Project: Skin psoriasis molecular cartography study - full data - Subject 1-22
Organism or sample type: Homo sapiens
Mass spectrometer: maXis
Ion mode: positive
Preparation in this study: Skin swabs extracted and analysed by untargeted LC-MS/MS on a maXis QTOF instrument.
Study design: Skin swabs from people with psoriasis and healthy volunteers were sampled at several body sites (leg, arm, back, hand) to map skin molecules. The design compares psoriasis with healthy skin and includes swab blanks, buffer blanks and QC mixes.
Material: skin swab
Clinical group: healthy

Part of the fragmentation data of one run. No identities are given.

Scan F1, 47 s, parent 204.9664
Peak m/z|Height
103.9726|18.1
146.0587|22.3
160.0406|12.8
171.0583|15.0
188.0699|100.0
189.0744|21.4

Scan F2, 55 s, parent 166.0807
Peak m/z|Height
102.9658|6.7
103.0528|6.5
119.9360|3.4
120.0812|100.0
121.0918|4.9
124.0850|6.0
137.0286|5.8
138.9910|3.1
139.0882|6.8
143.9915|2.6
149.0564|11.3
149.0940|3.9
162.0018|2.7

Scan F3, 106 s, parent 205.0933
Peak m/z|Height
118.0661|13.5
136.9494|3.6
141.9641|3.4
143.0714|3.0
144.0795|4.6
146.0602|5.9
159.0903|11.8
159.9760|4.8
161.0854|5.0
170.0637|9.9
171.0695|5.3
188.0708|100.0
188.1313|2.1
189.0648|13.0
189.9688|2.0
190.0788|4.1
205.0972|18.8

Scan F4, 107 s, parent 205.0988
Peak m/z|Height
118.0672|9.4
132.0878|9.4
145.9386|6.5
146.0544|13.7
147.0620|12.5
155.0738|12.2
159.0960|8.8
170.0606|11.7
188.0694|100.0
189.0716|14.3
190.0887|6.7

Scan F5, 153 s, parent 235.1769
Peak m/z|Height
86.0959|12.0
87.1009|4.9
199.0104|5.0
212.9556|3.7
228.9585|4.2
230.9968|4.1
235.1804|100.0

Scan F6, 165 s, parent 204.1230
Peak m/z|Height
115.0064|12.7
115.1082|24.5
123.0860|15.0
132.1050|26.8
145.0486|14.4
158.1137|100.0
158.9823|6.9
172.0793|27.1
186.1092|47.4
204.1253|63.7

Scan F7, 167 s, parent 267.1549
Peak m/z|Height
195.0718|11.4
203.1244|13.4
205.0804|4.0
206.2500|4.0
221.1446|13.0
249.1217|8.6
250.1124|8.4
264.0789|12.0
265.1430|22.6
267.1533|100.0

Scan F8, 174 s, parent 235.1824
Peak m/z|Height
86.0918|8.5
188.9799|5.6
210.9547|10.7
218.1176|8.3
219.1035|6.2
235.1827|100.0

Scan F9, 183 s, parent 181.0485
Peak m/z|Height
111.0470|14.0
119.0869|13.7
152.0650|19.4
153.0543|3.7
157.9725|8.5
163.1360|14.8
181.0512|100.0

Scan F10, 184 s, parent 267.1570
Peak m/z|Height
99.0394|1.8
141.0567|1.3
151.0368|1.5
159.0865|1.9
161.1272|1.5
174.9978|0.9
187.0689|0.9
206.2071|1.7
216.0824|1.4
249.1102|19.9
249.1552|0.8
250.1086|1.1
250.2531|0.9
261.9429|2.3
265.1397|1.5
267.1557|100.0

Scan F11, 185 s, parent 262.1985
Peak m/z|Height
109.1014|29.6
154.9882|17.0
172.1429|35.0
209.1533|25.7
214.9348|25.7
227.1373|19.9
227.1632|100.0
228.1713|31.5
229.8937|15.5
232.1167|27.2
234.2518|5.3
244.9363|25.2

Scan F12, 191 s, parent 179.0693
Peak m/z|Height
110.8981|2.0
132.0060|6.9
133.0652|9.6
148.0427|2.9
150.0124|20.7
161.0594|14.1
163.1294|8.9
179.0664|100.0

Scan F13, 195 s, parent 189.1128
Peak m/z|Height
93.0697|29.3
97.0662|25.6
153.9650|26.0
167.0551|19.4
189.1150|100.0

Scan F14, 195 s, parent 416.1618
Peak m/z|Height
144.1034|8.4
153.1303|8.6
167.0744|13.6
173.0556|10.6
205.0815|22.8
207.0911|50.2
208.0924|21.1
217.0834|12.5
219.0860|15.4
220.0866|12.6
221.1074|35.8
228.0509|8.9
235.0968|16.0
243.0588|26.9
246.0644|8.9
247.0953|12.1
247.1250|45.8
248.1216|7.9
257.0187|8.6
265.1060|21.8
285.0697|54.1
293.1172|9.9
295.0907|17.2
311.0915|13.1
322.0990|8.0
350.1947|11.2
368.1999|10.4
416.1624|100.0

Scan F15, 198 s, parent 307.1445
Peak m/z|Height
85.9869|2.8
229.0252|12.8
245.0818|12.5
264.1878|9.5
265.1768|14.0
267.0620|15.3
271.0852|8.0
281.1164|12.5
305.1373|13.3
305.1797|7.8
307.1490|100.0

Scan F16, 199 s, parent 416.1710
Peak m/z|Height
100.0811|27.2
109.0685|18.9
119.0590|20.5
119.0897|19.3
173.0716|27.2
174.1094|26.0
195.0868|40.9
196.0881|19.3
205.0847|50.0
207.0942|100.0
208.0988|33.9
211.1374|19.7
219.0923|35.4
228.0444|29.5
233.1008|19.7
234.0897|24.0
235.1014|17.7
236.0916|19.3
241.0526|23.2
243.0550|27.6
247.1271|42.5
249.1292|25.6
255.0521|24.0
310.0846|23.2
313.0712|21.3
320.0972|20.9
350.1887|76.8
355.1949|24.0

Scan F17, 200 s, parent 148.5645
Peak m/z|Height
87.0929|100.0
148.5642|83.6

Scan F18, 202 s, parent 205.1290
Peak m/z|Height
178.1160|18.9
189.1105|14.0
205.1298|100.0

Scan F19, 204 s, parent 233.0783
Peak m/z|Height
191.8835|2.4
227.0985|11.9
233.0755|100.0

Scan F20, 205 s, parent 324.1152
Peak m/z|Height
181.0504|20.0
183.0290|8.3
205.0967|9.6
210.0358|69.6
210.2656|5.0
211.0405|32.0
226.7978|4.3
251.1009|9.1
251.1476|20.7
253.0804|9.8
263.1603|8.3
265.1326|11.7
265.1754|8.5
285.2744|10.4
288.9602|11.5
296.1270|21.1
309.0428|7.0
324.1152|100.0

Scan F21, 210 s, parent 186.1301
Peak m/z|Height
96.9737|12.2
123.1095|5.8
127.0257|19.8
128.9501|14.8
131.1156|3.2
157.0944|21.8
163.0884|11.3
163.1136|100.0
164.1125|26.2
168.1172|25.9
180.1112|9.9
181.1256|57.9
181.9411|7.0
186.1281|86.6

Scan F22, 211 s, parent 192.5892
Peak m/z|Height
113.1071|100.0
135.0392|20.1
162.0750|26.8
169.9745|25.7
170.9889|16.0
178.0653|34.6
183.0217|4.5
184.0322|17.1

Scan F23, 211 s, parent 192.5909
Peak m/z|Height
93.0579|9.8
111.0831|10.2
113.1077|16.3
114.0973|14.2
135.0788|10.0
161.0636|8.5
162.0737|100.0
164.0406|9.4
175.1218|12.5
178.0677|10.4
183.0235|16.5
184.0307|11.7

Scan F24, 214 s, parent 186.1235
Peak m/z|Height
75.0254|10.3
95.0115|12.3
101.0692|8.7
115.9970|8.9
121.0646|6.9
127.0360|17.3
127.0912|12.6
128.0956|16.0
145.0948|8.7
162.0052|10.1
163.1121|100.0
163.9140|11.9
164.1113|28.5
169.1186|11.0
177.0185|7.8
180.0107|8.9
180.9389|14.4
181.1228|38.8
181.9485|9.8
182.1301|10.9
186.1264|75.8

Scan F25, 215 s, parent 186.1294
Peak m/z|Height
83.0828|13.0
89.0413|12.5
94.0316|10.1
99.0626|14.3
118.9401|9.9
145.1042|11.2
153.0511|9.3
159.0070|8.9
163.1139|100.0
164.1103|16.4
169.1191|8.9
170.0614|9.3
171.0596|11.0
181.1241|44.7
181.9441|8.4
186.1266|77.3

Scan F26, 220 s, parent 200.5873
Peak m/z|Height
90.0650|10.1
113.1061|34.7
114.1102|13.8
115.1151|8.3
119.0487|11.3
139.0495|5.9
170.0715|29.8
175.1339|6.8
177.0567|12.7
178.0624|50.3
179.0642|8.3
184.0108|9.8
191.1426|13.3
192.1401|7.2
194.0794|11.5
196.0744|100.0
197.0768|16.2
198.0370|23.1
199.0475|25.7

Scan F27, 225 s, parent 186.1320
Peak m/z|Height
104.9039|6.1
113.0265|4.6
127.0967|11.2
145.1047|15.5
163.1136|75.3
163.9450|5.4
164.1109|6.3
177.1985|5.3
181.1242|32.9
181.9481|6.7
182.1242|5.7
186.1297|100.0

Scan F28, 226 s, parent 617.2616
Peak m/z|Height
118.0825|6.1
125.0273|5.7
194.0453|6.9
235.0944|4.6
275.0770|6.6
277.1353|4.6
285.1754|4.0
335.1229|5.6
361.1616|4.6
395.1695|5.0
402.1118|4.0
406.1852|8.3
477.8969|2.2
503.1334|2.6
515.0963|4.0
536.9268|4.7
540.0135|8.6
611.1586|4.6
617.2631|100.0

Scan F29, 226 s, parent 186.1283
Peak m/z|Height
115.9972|6.1
121.0703|16.7
127.0889|5.6
128.0948|14.9
145.0987|27.9
163.1134|92.6
164.1224|22.3
164.1541|3.6
167.1089|14.6
181.1221|37.8
186.1286|100.0

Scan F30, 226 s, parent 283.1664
Peak m/z|Height
107.0533|18.6
147.0803|20.5
148.0755|22.8
156.9564|32.1
179.1198|27.9
182.9046|25.1
189.1194|14.9
211.0744|25.6
212.0832|31.6
217.0745|17.7
237.1628|18.6
265.1375|16.3
283.1699|100.0
